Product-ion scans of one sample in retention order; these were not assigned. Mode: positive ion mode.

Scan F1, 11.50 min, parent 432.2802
strong (>30%): 73.0654 175.1118
medium (5-30%): 149.0208 249.1484 307.1729 350.2079

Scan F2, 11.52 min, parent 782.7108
strong (>30%): 100.1120
medium (5-30%): 121.0478 137.0581 184.0737 663.4534
weak (<5%): 286.3040

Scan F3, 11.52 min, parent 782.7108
strong (>30%): 100.1112 746.3505
medium (5-30%): 551.5096 607.3878
weak (<5%): 620.5268

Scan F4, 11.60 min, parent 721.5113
strong (>30%): 397.2775
medium (5-30%): 60.0617 299.2220
weak (<5%): 277.2155 588.2944

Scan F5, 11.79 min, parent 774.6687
strong (>30%): 76.0755
medium (5-30%): 81.0687 183.1020 201.1131 269.2783 359.2021 431.0847
weak (<5%): 774.6610

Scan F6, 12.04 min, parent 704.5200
strong (>30%): 298.3458 704.5156
medium (5-30%): 89.0576 101.0239 117.0951 145.0129 205.1065 416.3024

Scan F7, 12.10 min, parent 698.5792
strong (>30%): 71.0842 104.9987 429.3036
medium (5-30%): 69.0670 73.0264 83.0848 85.1031 89.0045 97.0973 105.9955 113.1291 357.2827 372.1629
weak (<5%): 99.1168 141.1672 375.2866

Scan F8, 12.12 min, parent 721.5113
strong (>30%): 397.2780

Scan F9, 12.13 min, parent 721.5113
strong (>30%): 298.3450 397.2775 432.8472 463.2560 721.5059
medium (5-30%): 471.2386

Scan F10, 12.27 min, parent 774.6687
strong (>30%): 76.0747 184.0744
medium (5-30%): 202.1128 700.5980
weak (<5%): 467.3773

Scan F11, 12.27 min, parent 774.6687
strong (>30%): 76.0760
medium (5-30%): 183.1048 201.1094 203.1237 360.3619 525.2128 739.5663

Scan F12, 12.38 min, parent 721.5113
strong (>30%): 397.2759
medium (5-30%): 298.3458 379.1396 398.2735

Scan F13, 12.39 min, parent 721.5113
strong (>30%): 102.9822 721.5124
medium (5-30%): 397.2759

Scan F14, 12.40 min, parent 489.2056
strong (>30%): 71.0856 123.0428 489.2021

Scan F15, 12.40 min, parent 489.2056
strong (>30%): 472.2792 489.2031
medium (5-30%): 454.2347

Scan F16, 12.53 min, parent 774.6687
strong (>30%): 76.0760
medium (5-30%): 77.0774 184.0741 314.3574 501.3068 700.5978 774.6577
weak (<5%): 85.0643

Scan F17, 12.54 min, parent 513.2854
strong (>30%): 72.0888 513.2868
medium (5-30%): 236.1692 328.2060

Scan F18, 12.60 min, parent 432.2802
strong (>30%): 73.0635 175.1119 281.1756
medium (5-30%): 106.0847 176.1143 209.1172
weak (<5%): 307.1703

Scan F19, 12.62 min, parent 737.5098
strong (>30%): 75.0565 76.0760
medium (5-30%): 702.8356

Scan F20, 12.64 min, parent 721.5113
strong (>30%): 84.0875 397.2742
medium (5-30%): 471.2324

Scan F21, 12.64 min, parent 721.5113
strong (>30%): 397.2750 721.5032
medium (5-30%): 379.2542

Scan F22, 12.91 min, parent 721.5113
strong (>30%): 185.1491 227.1800 311.2334 397.2792 398.2792

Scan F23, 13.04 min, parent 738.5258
strong (>30%): 76.0767
medium (5-30%): 227.0804 489.2091 597.4856 620.2753 738.5156
weak (<5%): 273.0508 553.7874 673.3940

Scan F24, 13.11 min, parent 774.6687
strong (>30%): 76.0753 77.0798 184.0747
medium (5-30%): 105.0029 407.3031 477.3940 493.2535 583.3541
weak (<5%): 757.5601

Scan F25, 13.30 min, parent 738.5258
strong (>30%): 76.0769
medium (5-30%): 175.1131 184.1024 489.1983 738.5212

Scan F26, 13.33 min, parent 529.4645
strong (>30%): 512.3867 529.4641
medium (5-30%): 149.0571 165.0527 173.0814 202.1325 203.1032 298.3487 357.2110 372.2361 417.3403 515.4522

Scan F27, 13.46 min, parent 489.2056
strong (>30%): 453.2248 489.2018
medium (5-30%): 139.1012

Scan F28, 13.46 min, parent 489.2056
strong (>30%): 489.1998
medium (5-30%): 75.0561 100.1140 165.0545 454.3478

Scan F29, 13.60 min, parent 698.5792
strong (>30%): 104.9985 170.0398 188.9701 301.3297 340.9137 370.9327
medium (5-30%): 125.1334 545.3738

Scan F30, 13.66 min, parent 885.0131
strong (>30%): 268.9956 474.9958 556.9948 720.9963
medium (5-30%): 186.9954 228.9832 284.9888 392.9939 515.0427 660.9860 703.5037 743.4651 744.7731 802.5306 803.5516
weak (<5%): 104.9934

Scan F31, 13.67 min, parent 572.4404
strong (>30%): 268.9979 326.9544 371.2301 490.9651 572.4418
medium (5-30%): 133.0846 244.9537 372.2236 408.9639 415.2561 433.0079 515.0151
weak (<5%): 299.0087

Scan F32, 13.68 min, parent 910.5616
strong (>30%): 360.3640 361.3645 828.5475 910.5493
medium (5-30%): 362.3643 388.3905 389.3960 391.4090 556.9960 582.9909 665.0034 746.9513 829.5501
weak (<5%): 389.3561

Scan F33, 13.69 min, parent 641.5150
strong (>30%): 641.5105
medium (5-30%): 64.9761 105.0283 228.9831 229.9871 268.9966 269.0339 270.0364 392.9942 396.0400
weak (<5%): 186.9957 257.1293 525.3861

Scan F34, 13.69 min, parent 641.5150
strong (>30%): 641.5106
medium (5-30%): 228.9865 230.9540 310.9883 393.9907 394.9914 395.2161 433.0393 448.0201 477.9662
weak (<5%): 105.0284 105.0730 557.9828

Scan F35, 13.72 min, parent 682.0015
strong (>30%): 269.0010 270.9984 271.9725 392.9871
medium (5-30%): 104.9909 188.9989 189.9654 228.9828 258.9804 269.9988 270.9680 272.0016 393.0140 435.9833 521.1592 594.9426
weak (<5%): 353.9724 433.6942

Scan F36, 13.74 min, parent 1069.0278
strong (>30%): 268.9996 433.0014 515.0066
medium (5-30%): 388.3889 392.9921 474.9827 516.0142 556.9895 597.0150 638.9946 679.0118 721.0099 721.9996 773.4756 803.0032 843.0178 885.0065 925.0188 967.0042 968.0176 986.5421 1049.0023
weak (<5%): 433.9997 680.0228 763.0984 822.9887 844.0294

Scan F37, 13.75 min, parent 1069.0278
strong (>30%): 433.0025 515.0051 556.9898 597.0034 679.0129 843.0193 885.0115 967.0117 1049.0133
medium (5-30%): 474.9992 516.0025 576.9755 598.0197 680.0055 709.0201 720.9998 722.9935 761.0154 762.0205 803.0071 803.7930 844.0128 925.0231 926.0257 1006.9766 1007.0268 1008.0248

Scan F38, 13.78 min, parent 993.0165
strong (>30%): 515.0161
medium (5-30%): 269.0015 433.0067 500.9929 516.0106 545.0198 639.0047 829.0521 917.9729
weak (<5%): 721.0087

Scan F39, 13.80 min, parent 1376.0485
strong (>30%): 268.9955 433.0074 515.0058 679.0123 843.0174 1007.0211
medium (5-30%): 104.9912 597.0084 598.0128 761.0167 762.0140 803.0151 844.0274 925.0263 926.0323 967.0112 1066.9691 1089.0294 1171.0414
weak (<5%): 681.0179

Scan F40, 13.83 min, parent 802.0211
strong (>30%): 268.9992 433.0062 515.0069
medium (5-30%): 104.9921 186.9957 228.9830 351.0023 392.9916 434.0080 474.9934 556.9993 597.0148
weak (<5%): 188.0006 270.0001 516.0100 679.0165 761.0179

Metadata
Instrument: 6560 Q-TOF LC/MS
Study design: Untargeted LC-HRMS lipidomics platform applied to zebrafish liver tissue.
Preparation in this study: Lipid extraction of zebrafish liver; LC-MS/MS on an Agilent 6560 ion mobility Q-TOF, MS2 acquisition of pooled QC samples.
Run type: pooled QC
Study: Lipidomics of zebrafish liver tissues
Tags: lipidomics
